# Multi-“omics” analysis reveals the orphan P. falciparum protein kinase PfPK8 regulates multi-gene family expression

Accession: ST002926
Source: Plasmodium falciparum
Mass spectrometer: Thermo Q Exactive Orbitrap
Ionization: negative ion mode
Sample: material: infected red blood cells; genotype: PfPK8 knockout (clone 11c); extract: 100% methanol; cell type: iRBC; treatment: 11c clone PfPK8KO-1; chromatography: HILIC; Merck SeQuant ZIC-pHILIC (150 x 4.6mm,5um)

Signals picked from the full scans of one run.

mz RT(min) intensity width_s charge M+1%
451.329 4.83 4.7e6 7 1 28
513.330 4.83 2.4e6 7 - -
474.236 4.83 2.2e6 6 1 28
370.235 4.83 1.2e6 6 - -
236.615 4.83 1.0e6 5 2 25
454.231 4.83 8.2e5 7 1 19
498.257 4.83 8.2e5 7 1 36
229.144 4.83 7.7e5 6 - -
296.797 4.83 7.6e5 7 3 51
391.209 4.83 6.8e5 6 1 22
487.306 4.84 3.5e6 7 1 25
514.327 4.84 1.7e6 7 1 20
713.475 4.84 7.8e5 9 - -
112.986 5.08 9.6e6 93 - -
740.524 5.64 7.9e5 148 - -
112.986 6.61 8.4e6 13 - -
112.986 6.69 8.6e6 13 - -
415.184 6.78 7.4e5 75 - -
716.524 6.80 3.0e6 139 - -
744.555 7.05 2.0e6 103 1 47
717.527 7.07 1.3e6 130 - -
353.049 7.08 5.9e5 10 1 23
863.566 7.23 1.5e6 84 - -
789.548 7.23 8.0e5 79 - -
835.532 7.23 6.4e5 73 - -
788.545 7.31 1.8e6 78 - -
864.569 7.31 7.6e5 84 - -
353.049 7.34 7.5e5 8 1 20
112.986 7.55 9.7e6 43 - -
112.986 7.61 1.1e7 5 - -
873.671 7.61 1.1e6 21 1 53
109.004 7.63 2.0e6 102 - -
875.685 7.63 7.3e5 25 1 49
129.092 7.64 1.2e6 29 1 9
193.051 7.67 6.9e5 18 1 10
151.015 7.69 2.2e6 107 - -
114.936 7.69 2.0e6 39 - -
293.176 7.69 9.4e5 49 1 21
171.103 7.69 8.8e5 10 - -
116.935 7.69 8.5e5 47 - -
149.995 7.69 7.1e5 81 1 9
763.561 7.71 3.9e6 7 1 44
213.161 7.71 7.8e5 31 1 12
143.108 7.71 6.9e5 36 - -
112.986 7.73 1.1e7 28 - -
227.202 7.73 5.3e6 49 1 15
241.156 7.73 1.4e6 10 1 12
439.329 7.74 5.9e5 7 1 13
199.098 7.74 5.9e5 9 1 10
385.235 7.76 2.0e7 5 1 21
115.076 7.76 6.3e6 7 1 8
214.145 7.76 2.4e6 5 1 11
597.305 7.76 1.2e6 5 1 27
327.230 7.76 7.0e5 5 - -
451.329 7.77 3.0e7 5 1 26
353.049 7.77 2.3e7 5 1 21
677.497 7.77 1.8e7 5 1 42
739.498 7.77 1.5e7 5 1 43
513.330 7.77 1.5e7 5 1 39
101.061 7.77 6.0e6 5 1 6
599.321 7.77 4.4e6 5 1 30
159.066 7.77 2.6e6 5 1 7
237.125 7.77 2.4e6 11 1 12
316.657 7.77 2.4e6 5 2 31
143.071 7.77 1.5e6 5 - -
452.283 7.77 1.4e6 5 1 20
524.300 7.77 1.2e6 5 1 27
480.310 7.77 1.2e6 5 1 25
157.051 7.77 1.1e6 5 - -
478.294 7.77 1.0e6 5 1 34
229.156 7.77 1.0e6 5 - -
352.065 7.77 9.7e5 5 1 34
805.387 7.77 9.0e5 5 1 56
527.347 7.77 8.7e5 5 1 28
99.009 7.77 8.3e5 3 - -
371.060 7.77 7.7e5 5 1 27
556.326 7.77 7.4e5 5 1 28
200.129 7.77 7.4e5 5 - -
391.286 7.77 7.1e5 5 1 23
753.514 7.77 7.0e5 5 1 32
242.140 7.77 6.7e5 5 - -
497.335 7.77 6.6e5 5 1 34
440.312 7.77 6.5e5 5 1 21
667.423 7.77 6.5e5 5 2 78
127.077 7.77 6.4e5 5 - -
571.290 7.77 6.4e5 5 1 35
467.324 7.77 6.3e5 5 - -
176.021 7.77 6.2e5 5 - -
582.342 7.77 6.1e5 5 1 34
157.087 7.77 5.9e5 5 - -
528.268 7.79 1.4e7 5 1 27
225.161 7.79 1.4e7 5 1 13
474.236 7.79 5.0e6 5 1 28
487.306 7.79 3.7e6 7 1 28
138.056 7.79 2.8e6 5 1 8
129.056 7.79 2.8e6 5 1 9
236.615 7.79 2.2e6 5 2 17
121.030 7.79 2.0e6 5 - -
634.321 7.79 2.0e6 5 1 33
127.040 7.79 1.9e6 5 1 6
128.035 7.79 1.8e6 5 - -
134.047 7.79 1.6e6 5 1 4
254.698 7.79 1.6e6 5 3 26
117.056 7.79 1.3e6 5 - -
227.140 7.79 1.2e6 5 - -
369.251 7.79 1.1e6 5 1 17
187.109 7.79 1.1e6 5 - -
121.041 7.79 1.1e6 5 - -
201.125 7.79 9.6e5 4 - -
122.025 7.79 9.5e5 5 - -
87.045 7.79 9.4e5 5 - -
131.035 7.79 9.0e5 4 - -
190.055 7.79 8.3e5 4 - -
454.231 7.79 8.2e5 4 1 27
498.258 7.79 7.9e5 5 1 28
713.474 7.79 7.7e5 15 1 33
370.235 7.79 7.4e5 5 1 22
391.209 7.79 6.4e5 5 - -
143.035 7.79 6.4e5 5 - -
145.051 7.79 6.3e5 5 - -
525.236 7.79 6.0e5 5 - -
308.125 7.80 1.2e6 35 1 18
87.008 7.80 1.1e6 5 - -
454.317 7.80 5.9e5 10 - -
87.009 7.94 8.2e5 8 - -
87.009 8.10 7.4e5 8 - -
415.184 8.12 9.4e5 73 - -
168.067 8.21 1.2e6 13 1 9
217.119 8.25 6.3e5 48 1 11
166.054 8.41 6.0e5 113 - -
89.024 8.44 1.0e6 6 - -
89.024 8.55 2.6e6 7 - -
112.986 8.58 7.6e6 103 - -
89.024 8.63 4.2e6 5 - -
89.024 8.84 1.0e7 13 - -
915.597 8.87 9.7e5 51 - -
497.172 8.95 8.4e5 60 1 24
89.024 8.98 1.6e7 9 - -
237.071 9.09 1.0e6 15 - -
89.024 9.16 2.5e7 10 - -
237.123 9.16 1.2e6 10 - -
220.101 9.17 5.8e6 13 1 11
237.066 9.17 2.4e6 6 1 7
613.390 9.17 1.7e6 14 1 35
237.111 9.17 1.5e6 12 - -
458.200 9.17 8.5e5 13 1 25
90.028 9.22 1.0e6 21 - -
89.024 9.28 2.7e7 10 1 4
237.051 9.30 7.1e5 11 - -
237.058 9.35 1.1e6 20 - -
237.117 9.41 2.9e6 22 - -
237.071 9.42 2.4e6 16 - -
237.131 9.44 7.8e5 11 - -
237.111 9.54 3.2e6 14 - -
237.066 9.60 4.3e6 14 - -
237.123 9.66 2.4e6 8 1 9
237.045 9.66 6.1e5 22 - -
237.067 9.78 3.5e6 3 - -
155.010 9.78 7.1e5 21 - -
689.428 9.81 2.2e6 140 1 42
237.117 9.86 4.7e6 11 1 9
237.071 9.86 3.1e6 11 - -
481.161 9.86 1.9e6 12 1 24
111.020 9.86 9.2e5 17 - -
237.111 9.90 3.1e6 8 - -
247.094 9.98 7.9e5 24 - -
128.035 10.00 7.1e6 28 - -
485.192 10.03 1.1e6 24 - -
237.061 10.04 2.4e6 6 - -
416.187 10.04 8.4e5 23 - -
237.066 10.09 4.7e6 5 - -
415.184 10.09 3.9e6 23 - -
237.123 10.09 3.2e6 5 1 10
653.283 10.09 1.7e6 23 1 39
135.031 10.15 1.3e7 11 1 5
373.130 10.15 1.5e6 12 1 19
237.071 10.21 3.4e6 7 - -
164.072 10.24 5.8e6 16 1 9
237.066 10.35 7.2e6 8 1 6
237.052 10.35 1.2e6 5 - -
112.986 10.36 7.1e6 32 - -
237.125 10.36 3.3e6 5 - -
146.046 10.39 2.0e6 22 - -
237.045 10.41 1.2e6 16 - -
112.986 10.44 6.7e6 9 - -
237.144 10.45 7.4e5 14 - -
93.973 10.48 6.1e5 14 - -
237.091 10.51 6.1e8 23 1 9
951.388 10.51 1.9e6 17 1 39
475.190 10.53 6.2e7 18 1 20
299.092 10.53 1.0e7 25 1 13
713.290 10.53 3.3e6 19 - -
1189.487 10.53 8.3e5 21 - -
715.288 10.53 7.5e5 11 1 20
237.112 10.54 7.0e6 14 - -
237.124 10.56 4.3e6 7 - -
237.052 10.56 2.7e6 9 - -
714.292 10.57 1.0e6 19 - -
112.986 10.69 6.9e6 42 - -
237.071 10.71 2.5e6 4 - -
497.173 10.77 1.1e6 11 1 23
505.173 10.82 1.2e6 9 1 24
915.597 10.82 1.0e6 17 1 52
259.073 10.82 8.3e5 150 1 8
157.026 10.83 8.6e5 15 - -
620.272 10.83 5.9e5 13 - -
130.087 10.85 1.6e7 14 1 7
267.074 10.85 4.3e6 13 1 11
135.031 10.85 2.0e6 13 1 6
259.130 10.85 8.2e5 18 1 15
514.326 10.88 1.1e6 72 - -
233.078 10.91 1.1e6 17 - -
382.173 10.98 3.3e6 17 1 20
437.168 11.06 6.0e5 18 1 23
332.147 11.21 1.5e6 22 1 15
225.161 11.21 8.7e5 91 - -
513.330 11.30 7.9e5 75 - -
130.087 11.31 1.0e7 14 1 7
451.329 11.31 1.6e6 77 1 27
740.496 11.31 6.1e5 71 1 36
739.498 11.33 6.4e5 77 - -
677.497 11.36 7.8e5 80 1 45
112.986 11.38 6.2e6 10 - -
185.093 11.43 3.7e6 19 - -
215.104 11.49 3.5e6 20 1 10
260.089 11.51 5.9e5 16 1 11
148.044 11.55 1.7e6 12 1 8
112.986 11.58 6.3e6 24 - -
203.083 11.59 4.3e6 15 1 12
242.079 11.86 1.2e6 13 1 10
225.100 11.91 8.8e5 14 1 9
205.083 11.91 7.3e5 17 1 8
166.054 11.97 1.2e6 89 - -
211.084 11.97 9.4e5 21 1 9
287.052 11.97 6.0e5 15 1 13
96.970 12.02 6.9e5 5 - -
135.030 12.12 2.1e6 20 1 5
251.115 12.13 6.1e5 16 1 14
487.306 12.22 4.1e6 64 - -
305.045 12.22 1.5e6 46 1 12
489.303 12.22 1.4e6 64 - -
150.042 12.25 1.6e6 14 1 6
96.970 12.30 9.0e6 9 - -
98.967 12.30 3.6e6 10 - -
371.219 12.36 8.5e5 54 - -
246.059 12.38 1.5e6 39 1 10
128.072 12.38 6.8e5 12 - -
96.970 12.39 1.3e7 6 - -
98.967 12.39 5.4e6 6 - -
165.019 12.39 1.4e6 104 1 9
713.474 12.41 3.4e6 56 1 43
179.056 12.42 5.3e6 13 1 7
197.808 12.42 1.9e6 3 - -
195.811 12.42 1.5e6 3 - -
217.049 12.42 1.2e6 42 1 8
199.805 12.42 9.8e5 5 - -
245.043 12.45 4.6e6 13 1 5
116.072 12.47 4.9e6 13 1 6
385.235 12.47 7.8e5 161 - -
171.078 12.47 6.0e5 13 1 10
232.094 12.53 1.0e6 21 1 10
282.085 12.55 1.9e6 14 1 12
94.925 12.55 6.1e5 40 - -
318.061 12.56 2.8e6 12 1 12
197.808 12.61 3.9e6 4 - -
195.811 12.61 3.1e6 4 - -
199.805 12.61 2.0e6 4 - -
330.061 12.61 1.4e6 13 1 12
92.928 12.61 8.4e5 27 - -
160.842 12.61 6.3e5 4 - -
145.062 12.64 9.0e5 15 - -
89.024 12.64 6.7e5 5 - -
96.970 12.66 2.0e7 19 - -
98.967 12.66 8.0e6 22 - -
197.808 12.67 1.1e7 4 - -
195.811 12.67 8.6e6 5 - -
199.805 12.67 5.6e6 4 - -
201.802 12.67 1.3e6 3 - -
160.842 12.67 1.1e6 6 - -
162.839 12.67 9.3e5 3 - -
321.050 12.71 5.2e6 14 1 12
114.056 12.72 1.3e6 14 1 7
201.088 12.72 6.1e5 14 - -
275.089 12.74 1.3e6 23 - -
96.970 12.75 1.8e7 11 - -
346.056 12.75 6.6e5 33 - -
89.024 12.77 8.8e5 18 - -
197.808 12.78 4.7e6 4 - -
195.811 12.78 3.8e6 4 - -
199.805 12.78 2.4e6 6 - -
160.842 12.78 8.5e5 7 - -
113.989 12.78 7.6e5 20 - -
112.986 12.81 3.5e7 44 1 2
98.967 12.81 7.2e6 8 - -
325.116 12.83 1.1e7 12 1 14
197.808 12.85 1.5e6 4 - -
216.043 12.85 1.4e6 9 - -
195.811 12.85 1.3e6 4 - -
229.083 12.85 8.5e5 43 1 13
245.078 12.86 1.7e6 13 1 10
176.057 12.86 1.0e6 11 1 10
112.977 12.86 8.5e5 29 - -
376.136 12.88 6.9e6 11 1 17
326.065 12.88 6.3e5 11 1 15
180.067 12.92 6.2e6 14 1 11
174.986 12.92 1.2e6 50 1 4
197.808 12.92 9.8e5 7 - -
195.811 12.92 8.1e5 6 - -
112.994 12.92 8.0e5 9 - -
175.073 12.94 1.3e6 19 1 8
488.309 12.96 1.2e6 64 - -
112.994 12.97 6.9e5 4 - -
197.808 13.03 1.1e6 5 - -
195.811 13.03 9.3e5 3 - -
112.977 13.05 6.2e5 8 - -
166.054 13.10 7.1e5 65 1 6
228.099 13.13 2.6e6 14 1 10
195.051 13.19 1.0e6 14 1 6
96.970 13.19 7.2e5 10 - -
165.041 13.26 7.4e5 16 1 5
231.099 13.38 2.2e6 15 1 10
245.078 13.51 9.9e5 13 1 11
653.140 13.53 8.9e5 14 1 26
368.038 13.54 8.3e5 16 1 13
346.056 13.56 2.0e7 13 1 12
693.119 13.58 1.6e6 11 1 26
730.178 13.58 6.5e5 10 1 35
383.115 13.59 3.2e6 15 1 16
112.986 13.65 1.3e7 17 - -
275.089 13.65 3.5e6 12 1 11
195.051 13.75 1.5e7 13 1 7
244.167 13.75 1.4e6 13 1 13
246.062 13.77 4.2e6 13 1 10
391.110 13.77 6.9e5 12 1 15
231.062 13.83 1.9e6 11 1 9
181.072 13.86 7.0e5 13 1 7
249.055 13.88 1.4e6 12 1 10
261.073 13.92 1.6e7 13 1 10
993.658 13.97 7.3e5 11 2 81
301.054 13.99 1.1e6 15 1 12
150.023 14.00 1.3e6 13 - -
662.102 14.03 4.1e7 14 1 26
540.053 14.03 9.3e6 14 1 19
306.039 14.03 2.4e6 7 - -
969.187 14.05 4.5e6 12 1 42
306.105 14.05 1.8e6 8 - -
306.124 14.08 1.0e6 13 - -
488.237 14.09 1.1e6 14 1 26
306.076 14.11 1.6e8 15 1 11
152.535 14.11 6.2e6 13 2 13
272.089 14.11 3.1e6 13 1 11
613.161 14.12 6.1e6 13 1 27
306.047 14.14 1.6e6 7 - -
306.040 14.17 1.8e6 4 - -
89.024 14.17 1.1e6 7 - -
471.105 14.22 4.3e6 11 1 18
533.106 14.22 6.1e5 10 1 22
382.101 14.25 2.0e6 10 1 17
412.032 14.25 1.8e6 11 - -
89.024 14.25 1.3e6 8 1 5
778.189 14.25 9.5e5 10 1 30
291.049 14.25 9.3e5 8 1 9
651.168 14.25 5.8e5 8 1 27
113.024 14.27 8.1e5 11 1 8
215.033 14.27 8.0e5 12 1 7
328.059 14.27 6.1e5 27 - -
326.109 14.33 2.9e6 21 1 13
130.051 14.33 2.6e6 10 1 6
618.158 14.33 1.2e6 9 1 29
118.051 14.39 2.5e6 12 1 6
318.096 14.39 8.4e5 13 1 12
203.067 14.41 1.1e6 12 1 8
403.149 14.41 8.9e5 11 1 15
165.019 14.42 1.4e6 96 - -
598.382 14.42 9.3e5 19 - -
232.047 14.42 7.5e5 10 1 10
185.057 14.42 6.1e5 13 - -
315.082 14.44 2.5e6 15 1 12
147.043 14.44 6.3e5 14 - -
146.046 14.46 1.5e8 14 1 6
128.035 14.46 8.0e6 14 1 5
102.056 14.47 2.4e6 14 1 7
293.099 14.47 1.1e6 11 1 16
146.058 14.49 2.2e6 15 1 5
304.115 14.49 1.7e6 11 1 14
146.031 14.49 1.3e6 16 1 13
423.030 14.50 7.2e5 13 1 19
146.066 14.50 6.7e5 13 - -
247.094 14.52 7.3e6 12 1 10
188.068 14.54 7.3e5 11 1 4
300.120 14.55 7.3e5 16 1 14
373.209 14.57 7.9e5 13 - -
306.050 14.60 1.1e6 11 1 11
132.040 14.60 6.8e5 3 - -
88.040 14.63 9.9e5 6 - -
584.367 14.65 7.5e5 12 1 33
132.043 14.65 7.2e5 18 - -
351.070 14.65 6.5e5 7 1 12
417.163 14.65 6.4e5 12 1 22
287.050 14.66 8.6e5 7 1 11
